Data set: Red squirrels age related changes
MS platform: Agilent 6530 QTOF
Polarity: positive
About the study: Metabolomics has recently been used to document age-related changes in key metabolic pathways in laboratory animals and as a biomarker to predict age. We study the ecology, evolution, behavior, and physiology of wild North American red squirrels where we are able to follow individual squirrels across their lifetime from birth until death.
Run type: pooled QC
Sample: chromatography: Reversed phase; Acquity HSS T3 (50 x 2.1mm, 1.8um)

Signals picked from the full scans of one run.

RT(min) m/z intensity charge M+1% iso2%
23.26 583.372 4.1e3 - - -
23.27 774.566 7.3e3 1 52 -
23.27 569.388 5.9e3 1 42 -
23.27 457.329 3.6e3 - - -
23.29 671.549 3.5e3 - - -
23.29 678.524 3.0e3 1 47 -
23.30 440.271 2.9e3 - - -
23.30 675.677 1.3e4 1 49 -
23.30 433.268 9.5e3 - - -
23.30 687.554 6.2e3 1 58 -
23.30 394.268 5.9e3 - - -
23.30 538.390 5.4e3 1 37 -
23.30 383.399 5.3e3 1 29 -
23.30 188.649 4.3e3 2 31 -
23.30 704.551 3.7e3 - - -
23.30 697.653 3.5e3 - - -
23.30 396.258 3.4e3 - - -
23.30 688.552 3.4e3 - - -
23.30 419.291 3.0e3 - - -
23.30 209.160 2.7e3 - - -
23.31 408.244 1.2e4 - - -
23.31 349.243 1.0e4 - - -
23.31 309.695 9.8e3 2 32 -
23.31 392.244 5.3e3 - - -
23.31 410.240 5.2e3 - - -
23.31 611.430 4.7e3 1 46 -
23.31 409.241 3.4e3 - - -
23.31 409.327 3.4e3 - - -
23.31 604.418 2.7e3 - - -
23.31 697.544 2.6e3 - - -
23.31 355.259 2.4e3 - - -
23.31 406.239 2.3e3 - - -
23.32 630.370 5.1e3 - - -
23.32 673.505 3.8e3 1 51 29
23.32 407.312 3.6e3 - - -
23.32 820.568 2.5e3 - - -
23.32 899.711 2.3e3 - - -
23.33 401.343 8.5e3 1 33 -
23.33 553.410 4.9e3 1 36 -
23.33 424.322 2.8e3 - - -
23.33 873.766 2.4e3 1 69 -
23.33 671.560 2.4e3 - - -
23.33 144.065 2.3e3 - - -
23.34 818.585 7.2e3 1 49 -
23.34 527.340 2.5e3 - - -
23.35 192.117 1.0e4 2 32 -
23.35 628.435 2.8e3 - - -
23.35 794.534 2.7e3 - - -
23.36 686.449 3.8e3 2 75 -
23.36 839.562 2.8e3 - - -
23.36 628.428 2.8e3 1 51 -
23.36 708.465 2.7e3 2 72 -
23.36 319.259 2.6e3 - - -
23.37 606.451 1.4e4 1 41 11
23.37 664.438 6.2e3 2 70 -
23.37 340.253 5.4e3 - - -
23.37 647.510 3.5e3 - - -
23.37 428.267 2.3e3 - - -
23.38 315.245 8.1e3 - - -
23.38 642.424 7.9e3 2 55 -
23.38 289.252 6.5e3 - - -
23.38 826.593 3.3e3 1 57 -
23.38 594.449 3.2e3 - - -
23.38 639.942 2.9e3 2 85 -
23.38 820.559 2.4e3 - - -
23.39 271.261 1.4e4 1 19 -
23.39 620.413 8.6e3 2 66 -
23.39 617.931 2.6e3 2 86 -
23.39 420.777 2.5e3 - - -
23.40 155.111 1.4e4 2 24 -
23.40 196.135 9.3e3 2 30 -
23.40 598.400 9.1e3 2 62 -
23.40 310.750 7.9e3 2 46 -
23.40 369.353 5.6e3 1 31 -
23.40 293.245 5.5e3 - - -
23.40 812.552 4.0e3 1 62 -
23.40 680.521 3.2e3 1 63 -
23.40 595.921 3.1e3 2 92 -
23.40 797.550 2.8e3 - - -
23.40 496.343 2.7e3 - - -
23.40 517.343 2.7e3 - - -
23.40 789.610 2.6e3 - - -
23.40 576.385 9.4e3 2 54 -
23.40 673.528 5.4e3 1 49 -
23.40 427.765 4.5e3 - - -
23.40 525.376 2.9e3 - - -
23.40 674.524 2.8e3 - - -
23.40 776.578 2.3e3 - - -
23.41 772.549 9.8e3 1 37 24
23.41 554.872 4.3e3 - - -
23.41 573.904 2.6e3 - - -
23.42 719.565 3.7e3 1 59 -
23.43 532.361 6.5e3 2 66 -
23.43 585.376 3.5e3 1 40 -
23.43 529.878 2.5e3 - - -
23.43 734.893 2.3e3 - - -
23.44 379.319 1.2e4 1 25 -
23.44 510.347 6.6e3 2 60 -
23.44 909.639 2.6e3 - - -
23.44 507.867 2.5e3 - - -
23.44 953.698 2.5e3 - - -
23.45 488.333 6.7e3 2 51 -
23.45 842.590 6.2e3 1 60 -
23.45 419.316 5.7e3 1 31 -
23.45 447.348 3.6e3 1 31 27
23.45 687.556 3.0e3 1 65 -
23.45 820.548 2.9e3 - - -
23.45 466.818 2.4e3 - - -
23.45 437.267 2.4e3 - - -
23.45 440.774 2.3e3 - - -
23.45 466.324 5.1e3 1 30 -
23.45 864.574 4.0e3 - - -
23.45 865.614 3.9e3 - - -
23.45 876.714 3.0e3 - - -
23.45 952.743 2.9e3 - - -
23.45 849.692 2.8e3 - - -
23.45 899.714 2.6e3 - - -
23.45 904.726 2.3e3 - - -
23.46 185.108 3.1e3 - - -
23.47 822.579 3.8e3 1 55 -
23.47 866.605 2.7e3 1 49 -
23.48 777.570 3.9e3 - - -
23.49 661.528 7.3e3 1 37 -
23.49 798.564 6.6e3 1 57 -
23.49 632.463 2.3e3 1 52 -
23.49 844.599 2.3e3 - - -
23.50 319.260 7.8e3 1 23 -
23.50 691.536 5.6e3 1 44 -
23.50 464.386 5.1e3 2 68 -
23.50 733.543 3.8e3 1 60 -
23.50 265.251 3.3e3 - - -
23.50 552.404 2.5e3 1 58 -
23.50 816.576 1.4e4 - - -
23.50 718.502 9.3e3 1 40 -
23.50 189.131 9.1e3 - - -
23.50 689.522 3.7e3 - - -
23.50 818.586 3.3e3 - - -
23.51 645.490 3.7e3 1 46 22
23.51 616.434 3.2e3 - - -
23.52 525.361 1.3e4 - - -
23.52 347.294 6.6e3 - - -
23.52 801.584 3.1e3 - - -
23.52 503.376 2.6e3 - - -
23.52 193.125 2.4e3 - - -
23.53 741.553 1.0e4 1 46 18
23.53 369.277 9.8e3 1 27 -
23.53 763.537 3.2e3 - - -
23.53 364.321 2.8e3 - - -
23.53 390.255 2.8e3 2 50 -
23.54 557.441 3.6e3 - - -
23.55 513.413 3.2e3 1 38 -
23.55 615.437 3.1e3 - - -
23.55 818.594 2.5e3 1 57 -
23.55 569.395 2.3e3 1 46 -
23.55 469.383 3.4e3 1 39 -
23.55 671.569 2.9e3 1 58 -
23.55 675.522 2.3e3 1 49 -
23.55 669.464 2.3e3 - - -
23.56 585.382 4.2e3 - - -
23.56 139.983 3.3e3 - - -
23.57 608.466 5.8e3 - - -
23.57 599.469 3.1e3 - - -
23.57 425.360 3.0e3 - - -
23.58 455.317 7.1e3 1 33 -
23.58 951.741 5.3e3 1 71 33
23.58 421.331 3.7e3 - - -
23.58 188.979 3.2e3 - - -
23.58 187.983 2.7e3 - - -
23.59 904.734 3.3e3 - - -
23.59 687.548 3.1e3 1 62 -
23.59 927.739 2.5e3 1 75 -
23.60 802.599 6.1e3 - - -
23.60 167.009 5.2e3 - - -
23.60 717.557 3.0e3 - - -
23.60 924.785 2.7e3 - - -
23.60 874.770 2.5e3 - - -
23.60 947.730 8.3e3 1 62 30
23.60 900.772 3.9e3 - - -
23.60 723.503 3.6e3 - - -
23.60 271.681 3.4e3 2 45 -
23.60 144.969 3.2e3 - - -
23.60 917.703 3.0e3 1 60 35
23.60 912.607 2.7e3 - - -
23.60 804.602 2.6e3 - - -
23.61 707.570 3.6e3 1 56 -
23.61 756.560 3.5e3 1 46 -
23.61 547.336 3.3e3 - - -
23.61 826.595 3.3e3 - - -
23.61 850.690 2.4e3 - - -
23.61 718.550 2.3e3 - - -
23.63 579.439 4.8e3 1 54 29
23.63 595.419 3.2e3 1 35 -
23.63 369.351 2.5e3 - - -
23.64 425.340 7.2e3 - - -
23.64 182.630 4.4e3 2 36 -
23.64 385.347 3.0e3 - - -
23.64 655.489 2.6e3 1 62 -
23.64 167.068 2.5e3 - - -
23.65 181.124 6.6e3 2 27 -
23.65 323.293 6.4e3 1 25 -
23.65 567.372 5.4e3 - - -
23.65 340.355 4.1e3 - - -
23.65 169.984 6.8e3 - - -
23.65 362.339 3.5e3 - - -
23.65 772.550 3.2e3 - - -
23.65 386.752 2.8e3 - - -
23.66 705.553 9.0e3 1 47 -
23.66 138.972 4.1e3 - - -
23.66 551.372 3.4e3 - - -
23.66 392.284 3.0e3 - - -
23.66 725.553 2.9e3 - - -
23.66 850.675 2.6e3 - - -
23.66 366.235 2.5e3 2 39 -
23.67 453.334 1.4e4 1 33 -
23.67 357.250 1.1e4 2 41 -
23.67 451.283 8.5e3 1 34 -
23.67 182.969 7.8e3 - - -
23.67 727.540 4.6e3 - - -
23.67 351.256 4.5e3 - - -
23.67 864.577 3.5e3 1 57 -
23.67 796.551 3.5e3 1 54 -
23.67 748.547 3.2e3 - - -
23.67 410.256 3.0e3 - - -
23.67 794.536 2.5e3 1 68 -
23.68 147.953 3.8e3 - - -
23.68 122.977 3.1e3 - - -
23.69 205.987 3.6e3 - - -
23.69 305.019 2.5e3 - - -
23.70 566.418 2.4e3 - - -
23.70 849.690 4.3e3 - - -
23.70 290.928 2.6e3 - - -
23.70 129.978 2.6e3 - - -
23.71 323.710 8.5e3 2 43 -
23.71 101.965 7.5e3 - - -
23.71 142.991 6.7e3 - - -
23.71 116.986 6.4e3 - - -
23.71 135.927 2.7e3 - - -
23.71 924.794 2.7e3 - - -
23.71 366.374 2.6e3 - - -
23.71 388.355 2.4e3 - - -
23.72 176.953 4.3e3 - - -
23.72 517.386 3.7e3 - - -
23.72 97.969 3.1e3 - - -
23.73 127.957 1.1e4 - - -
23.73 174.958 7.7e3 - - -
23.73 113.976 4.1e3 - - -
23.73 126.986 4.0e3 - - -
23.73 437.356 2.8e3 - - -
23.73 64.016 2.8e3 - - -
23.73 110.009 2.7e3 - - -
23.74 740.559 5.0e3 1 52 -
23.74 155.003 3.6e3 - - -
23.74 608.998 3.1e3 - - -
23.74 469.339 2.8e3 - - -
23.75 581.451 5.3e3 - - -
23.75 92.967 2.4e3 - - -
23.75 728.525 8.0e3 1 51 -
23.75 750.530 7.2e3 1 56 -
23.75 720.526 4.1e3 - - -
23.75 820.551 3.9e3 1 67 -
23.75 785.521 2.3e3 - - -
23.76 379.243 8.6e3 2 55 -
23.76 824.575 6.0e3 - - -
23.76 848.573 4.6e3 - - -
23.76 98.962 3.5e3 - - -
23.76 378.243 3.4e3 2 56 -
23.76 862.561 3.3e3 - - -
23.76 840.579 3.1e3 1 61 -
23.76 791.528 2.8e3 1 68 -
23.77 846.561 6.5e3 1 44 -
23.77 159.982 6.5e3 - - -
23.77 798.556 5.4e3 - - -
23.77 848.579 4.5e3 - - -
23.77 826.588 3.4e3 1 52 -
23.77 475.379 3.2e3 - - -
23.77 144.972 2.5e3 - - -
23.78 822.562 9.4e3 1 53 -
23.78 498.366 9.0e3 1 34 -
23.78 884.603 4.4e3 1 62 -
23.78 492.408 4.0e3 - - -
23.78 858.482 3.4e3 - - -
23.78 613.247 3.1e3 1 51 -
23.78 803.529 3.1e3 - - -
23.78 765.548 2.8e3 - - -
23.78 971.735 2.7e3 - - -
23.78 868.509 2.6e3 - - -
23.78 500.325 2.3e3 - - -
23.79 408.748 9.2e3 2 46 -
23.80 657.506 2.7e3 - - -
23.80 144.065 2.6e3 - - -
23.80 625.413 8.8e3 1 38 16
23.80 173.961 8.4e3 - - -
23.80 380.267 7.3e3 2 55 -
23.80 406.760 4.3e3 2 57 -
23.80 777.538 3.3e3 - - -
23.80 447.358 2.9e3 - - -
23.81 731.567 2.9e3 1 74 -
23.82 599.435 5.2e3 - - -
23.82 738.544 4.8e3 1 59 -
23.82 214.988 3.4e3 - - -
23.82 657.498 3.2e3 1 41 -
23.83 872.770 8.7e3 1 67 31
23.83 896.769 6.0e3 1 68 -
23.83 133.930 4.0e3 - - -
23.83 952.746 3.2e3 - - -
23.83 700.537 2.3e3 - - -
23.84 849.682 4.4e3 - - -
23.84 677.555 3.6e3 - - -
23.84 893.700 3.0e3 1 63 -
23.84 699.541 2.7e3 - - -
23.84 144.968 2.7e3 - - -
23.85 899.714 4.0e3 - - -
23.85 671.572 3.1e3 - - -
23.85 431.351 4.2e3 - - -
23.85 693.556 4.0e3 - - -
23.85 413.264 2.7e3 - - -
23.85 808.566 2.3e3 1 65 -
23.86 741.550 9.3e3 1 62 -
23.86 559.396 8.8e3 2 64 -
23.86 784.510 5.8e3 1 63 -
23.86 393.757 5.2e3 - - -
23.86 755.032 4.6e3 - - -
23.86 769.509 4.5e3 1 76 55
23.86 708.529 4.0e3 2 82 -
23.86 773.520 3.7e3 - - -
23.86 373.243 3.5e3 2 55 -
23.86 451.284 3.3e3 - - -
23.86 394.263 2.6e3 - - -
23.86 504.443 2.4e3 - - -
23.86 786.541 2.3e3 - - -
23.87 481.369 9.1e3 1 37 -
23.87 850.541 8.1e3 - - -
23.87 762.558 3.9e3 - - -
23.87 855.740 3.3e3 1 61 -
23.87 568.385 3.2e3 2 89 -
23.87 850.686 3.0e3 - - -
23.87 396.747 2.8e3 2 48 -
23.87 394.757 2.6e3 - - -
23.87 763.541 2.5e3 - - -
23.87 749.553 2.3e3 - - -
23.88 581.456 4.8e3 - - -
23.88 459.387 2.4e3 - - -
23.90 189.638 1.3e4 2 30 -
23.90 727.572 1.2e4 1 48 -
23.90 299.295 4.4e3 - - -
23.90 169.125 4.4e3 - - -
23.90 676.526 3.5e3 - - -
23.90 627.340 3.5e3 - - -
23.90 801.582 3.4e3 - - -
23.90 425.340 3.1e3 - - -
23.90 322.679 1.1e4 2 35 -
23.90 575.363 1.1e4 2 57 -
23.90 442.322 1.0e4 2 58 -
23.90 649.329 9.2e3 1 42 47
23.90 585.360 8.9e3 1 39 27
23.90 631.352 6.6e3 1 37 -
23.90 74.097 5.5e3 - - -
23.90 323.676 5.0e3 2 44 -
23.90 910.648 4.1e3 2 95 -
23.90 343.192 3.7e3 - - -
23.90 574.368 3.4e3 - - -
23.90 321.678 3.0e3 2 41 -
23.90 588.371 2.3e3 - - -
23.91 566.877 1.2e4 - - -
23.91 578.450 8.8e3 - - -
23.91 313.691 5.4e3 2 44 -
23.91 847.563 5.0e3 2 116 -
23.91 434.143 4.7e3 1 42 -
23.91 688.332 4.5e3 1 64 -
23.91 851.057 4.3e3 - - -
23.91 576.860 3.9e3 - - -
23.91 956.649 3.1e3 2 84 -
23.91 861.072 3.0e3 2 115 -
23.91 294.178 2.8e3 - - -
23.91 968.145 2.5e3 - - -
23.91 642.326 2.5e3 1 57 -
23.91 647.328 2.4e3 - - -
23.92 379.216 3.4e3 - - -
23.92 674.348 2.8e3 1 52 -
23.92 969.146 2.5e3 1 52 -
23.93 960.140 3.3e3 2 109 -
23.93 434.324 3.0e3 2 38 -
23.94 558.378 1.3e4 2 62 -
23.94 672.336 7.1e3 1 49 -
23.94 952.150 5.4e3 2 122 -
23.94 567.868 4.6e3 - - -
23.94 827.061 3.2e3 1 37 -
23.94 537.415 3.2e3 1 44 -
23.94 962.146 2.3e3 - - -
23.94 568.864 2.3e3 - - -
23.95 559.373 8.9e3 2 52 -
23.95 314.683 6.9e3 2 47 -
23.95 626.328 4.6e3 - - -
23.95 562.447 3.6e3 1 55 -
23.95 915.142 2.9e3 2 113 -
23.95 305.695 2.8e3 - - -
23.95 315.679 2.8e3 2 50 -
23.95 386.121 2.7e3 - - -
23.95 940.149 9.2e3 2 121 -
23.95 633.332 9.0e3 1 43 50
